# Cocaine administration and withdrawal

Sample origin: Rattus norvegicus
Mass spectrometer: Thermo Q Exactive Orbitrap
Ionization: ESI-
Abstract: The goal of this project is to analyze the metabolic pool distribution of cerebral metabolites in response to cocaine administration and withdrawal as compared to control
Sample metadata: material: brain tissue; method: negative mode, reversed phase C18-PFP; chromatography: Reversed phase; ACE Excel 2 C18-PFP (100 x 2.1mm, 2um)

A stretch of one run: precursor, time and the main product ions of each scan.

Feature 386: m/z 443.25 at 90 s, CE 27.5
{"mz_array": [282.16, 314.16, 326.13, 327.16, 339.21, 340.17, 355.20, 357.21, 358.27, 381.18, 382.22, 383.16, 399.14, 400.24, 401.23, 402.16, 425.08, 426.26],
 "intensity_array": [499, 512, 7930, 1301, 969, 773, 1342, 2325, 589, 4512, 1068, 859, 5967, 1467, 10000, 2385, 2424, 500]}

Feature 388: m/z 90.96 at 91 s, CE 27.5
{"mz_array": [58.99, 71.00, 88.95, 90.93],
 "intensity_array": [722, 923, 454, 10000]}

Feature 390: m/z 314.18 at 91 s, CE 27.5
{"mz_array": [152.09],
 "intensity_array": [10000]}

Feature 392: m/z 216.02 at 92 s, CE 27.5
{"mz_array": [79.88, 80.89, 96.01, 136.00, 136.94, 171.05, 186.09, 197.00, 216.03],
 "intensity_array": [1589, 1387, 234, 10000, 855, 166, 135, 112, 1176]}

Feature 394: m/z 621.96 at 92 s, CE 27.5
{"mz_array": [215.95],
 "intensity_array": [10000]}

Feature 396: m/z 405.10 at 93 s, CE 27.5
{"mz_array": [139.96, 152.08, 153.02, 178.90, 182.11, 211.94, 221.15, 243.19, 260.06, 272.12, 289.43, 290.15, 293.05, 343.98, 349.25, 360.69, 361.96, 386.19],
 "intensity_array": [328, 1565, 391, 571, 1102, 530, 780, 964, 320, 1652, 311, 4646, 501, 718, 306, 1115, 10000, 516]}

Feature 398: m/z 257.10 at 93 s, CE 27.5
{"mz_array": [152.07, 166.91, 167.95, 209.05, 214.16, 241.93],
 "intensity_array": [466, 10000, 550, 520, 105, 134]}

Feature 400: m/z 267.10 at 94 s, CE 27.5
{"mz_array": [134.99, 150.94],
 "intensity_array": [10000, 101]}

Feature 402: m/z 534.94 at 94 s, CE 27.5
{"mz_array": [267.12],
 "intensity_array": [10000]}

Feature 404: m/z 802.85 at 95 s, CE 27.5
{"mz_array": [267.10, 534.93],
 "intensity_array": [4963, 10000]}

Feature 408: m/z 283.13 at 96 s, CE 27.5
{"mz_array": [150.95, 152.06],
 "intensity_array": [10000, 477]}

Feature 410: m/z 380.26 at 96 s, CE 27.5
{"mz_array": [118.95, 142.96, 146.05, 178.98, 200.04, 217.95, 263.07, 290.02, 308.11, 309.19, 362.15, 363.29],
 "intensity_array": [116, 128, 295, 138, 259, 131, 549, 331, 10000, 1210, 1989, 350]}

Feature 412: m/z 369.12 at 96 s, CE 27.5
{"mz_array": [134.05, 135.02, 173.99, 207.99, 233.86, 249.10, 281.97, 283.06, 350.04],
 "intensity_array": [10000, 551, 154, 318, 166, 138, 2491, 234, 102]}

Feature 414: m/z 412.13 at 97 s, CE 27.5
{"mz_array": [127.91, 135.04, 283.08, 284.13],
 "intensity_array": [767, 3083, 10000, 259]}

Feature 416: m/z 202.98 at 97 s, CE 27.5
{"mz_array": [80.84, 96.94, 121.00, 122.98, 124.05, 172.92, 174.02, 203.03],
 "intensity_array": [105, 340, 396, 5112, 182, 10000, 677, 659]}

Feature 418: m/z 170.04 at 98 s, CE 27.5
{"mz_array": [58.02, 66.88, 99.95, 107.99, 111.02, 125.15, 125.93, 127.93, 141.13, 142.08, 147.70, 151.07, 151.83, 169.94],
 "intensity_array": [240, 1219, 215, 194, 110, 1180, 5303, 10000, 135, 1092, 186, 224, 136, 176]}

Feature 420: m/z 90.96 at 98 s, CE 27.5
{"mz_array": [59.01, 71.00, 88.99, 91.00],
 "intensity_array": [551, 1111, 409, 10000]}

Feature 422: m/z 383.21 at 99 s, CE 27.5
{"mz_array": [221.04, 222.05, 302.17, 321.98, 364.33, 366.15, 373.44],
 "intensity_array": [10000, 1056, 140, 137, 160, 182, 117]}

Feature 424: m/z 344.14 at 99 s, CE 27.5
{"mz_array": [151.03, 190.08, 233.91, 258.12, 282.09, 285.15, 286.27, 300.05, 301.02, 302.09, 303.15, 325.05, 326.08],
 "intensity_array": [181, 2839, 623, 314, 1520, 487, 118, 10000, 102, 1239, 139, 104, 573]}

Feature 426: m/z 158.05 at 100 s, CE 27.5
{"mz_array": [112.76, 115.96, 139.03, 158.09],
 "intensity_array": [138, 10000, 160, 1422]}

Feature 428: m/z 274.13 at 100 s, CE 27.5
{"mz_array": [173.11, 230.15, 256.25],
 "intensity_array": [1211, 10000, 103]}

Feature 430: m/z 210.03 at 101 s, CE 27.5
{"mz_array": [192.07],
 "intensity_array": [10000]}

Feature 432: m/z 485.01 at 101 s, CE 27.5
{"mz_array": [230.11, 273.08, 274.18, 352.53, 412.35, 440.22, 440.99, 456.30, 466.14, 467.20],
 "intensity_array": [442, 111, 10000, 101, 112, 122, 238, 132, 327, 643]}

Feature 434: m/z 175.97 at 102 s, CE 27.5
{"mz_array": [128.97, 130.94, 131.88, 147.00, 147.98, 175.94],
 "intensity_array": [117, 104, 63, 129, 651, 10000]}

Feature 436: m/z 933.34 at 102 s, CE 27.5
{"mz_array": [743.43, 744.42, 761.28, 841.14, 842.29, 897.37, 898.42, 915.37, 916.36],
 "intensity_array": [614, 215, 306, 357, 107, 581, 346, 10000, 3608]}

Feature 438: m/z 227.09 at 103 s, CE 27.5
{"mz_array": [183.02, 184.12],
 "intensity_array": [10000, 884]}

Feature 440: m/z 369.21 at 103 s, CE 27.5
{"mz_array": [169.12, 181.11, 199.04, 202.11, 211.06, 217.09, 231.01, 241.17, 242.96, 248.99, 261.04, 271.18, 279.10, 289.08, 296.15, 307.14, 309.17, 352.00],
 "intensity_array": [1134, 1863, 5645, 6187, 806, 314, 318, 299, 6240, 2002, 4746, 1833, 2023, 458, 946, 454, 554, 10000]}

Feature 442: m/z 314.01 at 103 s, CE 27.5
{"mz_array": [270.02],
 "intensity_array": [10000]}

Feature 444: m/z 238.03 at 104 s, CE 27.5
{"mz_array": [193.99, 195.04],
 "intensity_array": [10000, 471]}

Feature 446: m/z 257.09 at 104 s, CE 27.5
{"mz_array": [74.03, 100.03, 124.00, 124.99, 129.99, 137.13, 139.04, 142.06, 167.00, 183.98, 194.04, 196.05, 201.16, 212.11, 213.90, 238.12, 239.33, 240.09],
 "intensity_array": [208, 1129, 1794, 10000, 386, 538, 825, 295, 2649, 214, 1277, 2059, 227, 492, 2756, 2771, 1010, 5869]}

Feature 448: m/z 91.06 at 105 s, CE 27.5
{"mz_array": [58.98, 70.92, 88.91, 90.90],
 "intensity_array": [637, 1113, 302, 10000]}

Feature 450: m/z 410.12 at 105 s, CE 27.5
{"mz_array": [229.13, 273.04, 290.07, 319.25, 333.20, 349.14, 375.10, 392.08, 393.06],
 "intensity_array": [441, 706, 10000, 123, 139, 572, 335, 2024, 7676]}

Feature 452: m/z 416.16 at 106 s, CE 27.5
{"mz_array": [124.98, 125.95, 142.07, 158.04, 175.99, 205.97, 218.04, 223.09, 230.09, 231.07, 272.99, 290.07, 291.11, 372.02, 373.13, 374.25, 375.21, 398.94],
 "intensity_array": [10000, 495, 259, 520, 696, 212, 549, 566, 2939, 207, 256, 2529, 462, 177, 3069, 2500, 249, 1461]}

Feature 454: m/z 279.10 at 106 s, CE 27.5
{"mz_array": [133.97, 144.08, 159.94, 235.08, 261.06],
 "intensity_array": [202, 468, 10000, 403, 787]}

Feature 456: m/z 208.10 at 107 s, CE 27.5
{"mz_array": [108.90, 110.03, 149.08, 163.03, 165.92, 167.06, 208.08],
 "intensity_array": [10000, 638, 139, 117, 1931, 129, 1853]}

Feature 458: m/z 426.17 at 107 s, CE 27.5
{"mz_array": [128.96, 134.92, 136.00, 158.09, 165.11, 176.00, 218.01, 230.11, 231.05, 283.14, 290.11, 291.10, 347.25, 381.13, 382.27, 384.11, 407.06, 408.14],
 "intensity_array": [397, 10000, 562, 1570, 317, 935, 936, 2344, 285, 342, 5317, 627, 819, 350, 324, 971, 292, 376]}

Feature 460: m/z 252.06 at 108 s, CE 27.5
{"mz_array": [88.01, 102.02, 107.16, 119.01, 120.09, 133.98, 146.09, 162.96, 180.06, 208.05, 209.10, 233.13, 234.11],
 "intensity_array": [1666, 111, 121, 1231, 105, 123, 1323, 967, 1212, 10000, 902, 125, 252]}

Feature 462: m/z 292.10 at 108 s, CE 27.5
{"mz_array": [101.00, 130.13, 161.01, 172.08, 201.93, 214.08, 232.11, 244.16, 274.00],
 "intensity_array": [494, 1251, 612, 421, 10000, 292, 909, 3984, 738]}

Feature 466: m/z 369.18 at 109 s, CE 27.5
{"mz_array": [169.10, 181.14, 199.07, 202.11, 210.98, 217.00, 231.02, 242.99, 249.05, 261.04, 271.18, 279.12, 289.15, 296.10, 309.18, 325.16, 341.08, 351.98],
 "intensity_array": [885, 1172, 4075, 3291, 632, 276, 222, 3438, 1238, 2485, 1045, 1105, 243, 560, 299, 307, 563, 10000]}

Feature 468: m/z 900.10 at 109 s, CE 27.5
{"mz_array": [427.24, 517.24, 605.37, 607.15],
 "intensity_array": [1663, 2654, 129, 10000]}

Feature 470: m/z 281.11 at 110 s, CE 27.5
{"mz_array": [134.91, 135.97, 148.99, 175.94, 191.04, 191.86, 200.97, 219.13, 230.94, 236.13, 249.12, 251.11, 262.98],
 "intensity_array": [10000, 553, 202, 196, 938, 137, 369, 207, 316, 121, 681, 121, 682]}

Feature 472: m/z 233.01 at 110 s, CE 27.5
{"mz_array": [79.88, 80.96, 96.84, 122.89, 153.01, 153.99],
 "intensity_array": [125, 375, 318, 123, 10000, 644]}

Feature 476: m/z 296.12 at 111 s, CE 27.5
{"mz_array": [133.03, 149.97, 151.00, 164.09, 191.03, 206.02, 207.10, 216.18, 264.00, 278.00],
 "intensity_array": [779, 10000, 553, 322, 387, 1125, 161, 127, 562, 439]}

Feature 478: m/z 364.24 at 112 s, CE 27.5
{"mz_array": [217.11, 277.10, 278.16],
 "intensity_array": [240, 10000, 928]}

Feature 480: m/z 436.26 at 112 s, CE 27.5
{"mz_array": [230.18, 274.09, 275.09, 302.08, 314.29, 316.29, 338.37, 346.22, 347.23, 358.09, 376.12, 377.17, 392.18, 400.28, 401.19, 417.21, 418.18, 419.14],
 "intensity_array": [177, 1550, 187, 294, 117, 509, 161, 10000, 1164, 238, 1055, 189, 208, 523, 125, 196, 1360, 472]}

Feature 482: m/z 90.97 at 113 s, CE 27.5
{"mz_array": [59.04, 70.98, 88.91, 90.99],
 "intensity_array": [711, 1026, 314, 10000]}

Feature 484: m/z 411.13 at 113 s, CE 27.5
{"mz_array": [127.93, 128.91, 133.96, 134.98, 215.96, 276.16, 281.26, 282.08, 291.49, 330.06, 349.74, 367.16, 368.24, 392.14, 393.14, 394.11, 401.56],
 "intensity_array": [10000, 240, 7402, 257, 130, 128, 420, 1699, 131, 115, 195, 162, 127, 203, 427, 175, 156]}

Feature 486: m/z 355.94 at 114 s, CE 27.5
{"mz_array": [194.09, 284.17, 311.10, 312.19, 338.21],
 "intensity_array": [10000, 250, 195, 951, 149]}

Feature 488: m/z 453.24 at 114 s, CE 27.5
{"mz_array": [187.10, 195.05, 213.05, 221.14, 231.08, 232.08, 337.13, 338.18, 343.24, 434.10, 435.09, 436.17],
 "intensity_array": [347, 157, 341, 600, 10000, 551, 773, 104, 196, 330, 595, 113]}

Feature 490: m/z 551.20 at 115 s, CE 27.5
{"mz_array": [196.33, 356.27, 378.13, 389.10, 390.08, 431.34, 452.31, 453.35, 464.53, 479.20, 505.98, 507.24, 532.28, 533.22],
 "intensity_array": [154, 153, 164, 10000, 1186, 237, 122, 979, 198, 209, 109, 224, 295, 338]}

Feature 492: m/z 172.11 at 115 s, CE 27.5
{"mz_array": [72.95, 154.10, 171.99],
 "intensity_array": [161, 10000, 2028]}

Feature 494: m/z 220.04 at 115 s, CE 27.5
{"mz_array": [127.99, 129.06, 147.98, 171.99, 173.00, 174.06, 175.02, 176.05],
 "intensity_array": [3376, 270, 678, 10000, 215, 122, 1108, 1946]}

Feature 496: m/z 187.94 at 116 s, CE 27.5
{"mz_array": [100.04, 115.97, 126.03, 142.17, 143.94, 170.00, 187.97],
 "intensity_array": [884, 2338, 536, 138, 10000, 395, 1273]}

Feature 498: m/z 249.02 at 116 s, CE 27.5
{"mz_array": [134.93, 136.08, 177.10, 191.09],
 "intensity_array": [10000, 225, 123, 312]}

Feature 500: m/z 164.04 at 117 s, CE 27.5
{"mz_array": [71.95, 147.08, 164.06],
 "intensity_array": [223, 10000, 5854]}

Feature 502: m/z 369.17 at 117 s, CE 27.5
{"mz_array": [163.99, 190.04, 199.09, 201.97, 207.00, 243.07, 259.14, 261.02, 273.01, 279.12, 288.22, 291.11, 321.02, 324.25, 333.08, 351.03, 352.03, 369.01],
 "intensity_array": [217, 674, 161, 219, 357, 204, 179, 1576, 153, 1074, 158, 106, 356, 112, 2419, 10000, 407, 1584]}

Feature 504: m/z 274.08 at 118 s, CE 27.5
{"mz_array": [191.99, 194.03, 195.10],
 "intensity_array": [892, 10000, 892]}

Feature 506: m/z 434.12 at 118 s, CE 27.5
{"mz_array": [150.06, 191.98, 193.10, 240.94, 241.98, 272.14, 354.15, 355.17],
 "intensity_array": [140, 3115, 222, 10000, 730, 178, 6396, 1053]}

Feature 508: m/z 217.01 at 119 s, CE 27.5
{"mz_array": [79.91, 80.97, 96.93, 136.93, 138.08, 216.92],
 "intensity_array": [841, 1489, 309, 10000, 707, 777]}

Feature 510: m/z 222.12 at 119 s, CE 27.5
{"mz_array": [177.98, 204.04, 222.04],
 "intensity_array": [10000, 831, 182]}

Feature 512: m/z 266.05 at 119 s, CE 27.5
{"mz_array": [133.94, 205.05, 222.14],
 "intensity_array": [10000, 110, 177]}

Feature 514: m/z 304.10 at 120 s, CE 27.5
{"mz_array": [161.01, 222.01, 224.01, 225.11, 260.03],
 "intensity_array": [134, 1886, 10000, 1058, 114]}

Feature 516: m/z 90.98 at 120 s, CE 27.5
{"mz_array": [59.02, 70.94, 88.94, 90.92],
 "intensity_array": [578, 764, 517, 10000]}

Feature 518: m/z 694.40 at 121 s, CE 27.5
{"mz_array": [426.34, 551.96, 561.06, 561.95, 574.03, 574.81, 583.06, 584.00, 655.08, 663.65, 664.45, 670.67, 671.52, 672.60, 676.60, 677.45, 685.56, 686.54],
 "intensity_array": [225, 242, 1327, 281, 594, 187, 8916, 1265, 201, 4810, 551, 2167, 345, 388, 3975, 749, 10000, 205]}

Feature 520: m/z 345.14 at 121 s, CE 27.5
{"mz_array": [263.10, 265.06, 266.06],
 "intensity_array": [1555, 10000, 1426]}

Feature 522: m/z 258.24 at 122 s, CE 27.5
{"mz_array": [129.05, 145.07, 146.06, 214.10, 215.20, 216.00, 239.23, 240.18],
 "intensity_array": [246, 8052, 657, 10000, 1593, 403, 129, 195]}

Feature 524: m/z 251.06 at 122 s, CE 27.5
{"mz_array": [176.06, 208.20, 221.02, 222.11, 232.03, 233.01, 234.06],
 "intensity_array": [171, 121, 10000, 673, 127, 365, 146]}

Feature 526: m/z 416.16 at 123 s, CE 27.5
{"mz_array": [192.09, 205.09, 205.99, 223.11, 292.07, 293.14, 310.12, 311.08, 336.05, 337.09, 343.11, 354.02, 355.06, 371.43, 372.16, 381.14, 397.97, 399.15],
 "intensity_array": [291, 209, 594, 1294, 10000, 320, 227, 244, 5308, 360, 184, 894, 381, 212, 963, 672, 2100, 4031]}

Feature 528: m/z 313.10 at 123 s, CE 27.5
{"mz_array": [95.96, 231.00, 232.02, 233.07, 234.19, 267.97, 269.12, 270.14, 294.08, 295.20, 296.12],
 "intensity_array": [160, 873, 931, 10000, 1265, 1989, 696, 654, 140, 208, 157]}

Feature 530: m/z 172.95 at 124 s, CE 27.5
{"mz_array": [79.91, 92.96, 94.05, 108.97, 111.01, 128.98, 131.07, 145.91, 154.11, 155.05, 172.93],
 "intensity_array": [692, 2981, 126, 378, 55, 123, 105, 504, 484, 139, 10000]}

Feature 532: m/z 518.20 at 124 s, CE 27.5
{"mz_array": [194.00, 195.03, 322.98],
 "intensity_array": [10000, 143, 105]}

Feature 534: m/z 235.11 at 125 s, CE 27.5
{"mz_array": [73.91, 159.96, 161.06, 190.98, 191.97],
 "intensity_array": [953, 10000, 424, 5386, 388]}

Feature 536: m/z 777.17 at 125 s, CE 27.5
{"mz_array": [258.02, 518.20, 519.32, 540.25, 541.33, 653.21, 715.81, 717.64, 731.72, 746.05, 746.86, 754.11, 754.79, 755.45, 758.05, 759.08, 760.13, 767.52],
 "intensity_array": [10000, 1412, 309, 1675, 829, 137, 188, 140, 121, 931, 201, 148, 252, 369, 111, 674, 114, 297]}

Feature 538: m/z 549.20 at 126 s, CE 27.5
{"mz_array": [190.10, 192.05, 195.92, 238.12, 284.16, 310.15, 339.91, 343.15, 352.05, 353.97, 355.25, 358.17, 359.11, 387.01, 388.12, 446.33, 490.27, 530.19],
 "intensity_array": [2883, 1495, 2964, 652, 546, 1536, 499, 1990, 4243, 8350, 468, 10000, 615, 7417, 815, 806, 1344, 540]}
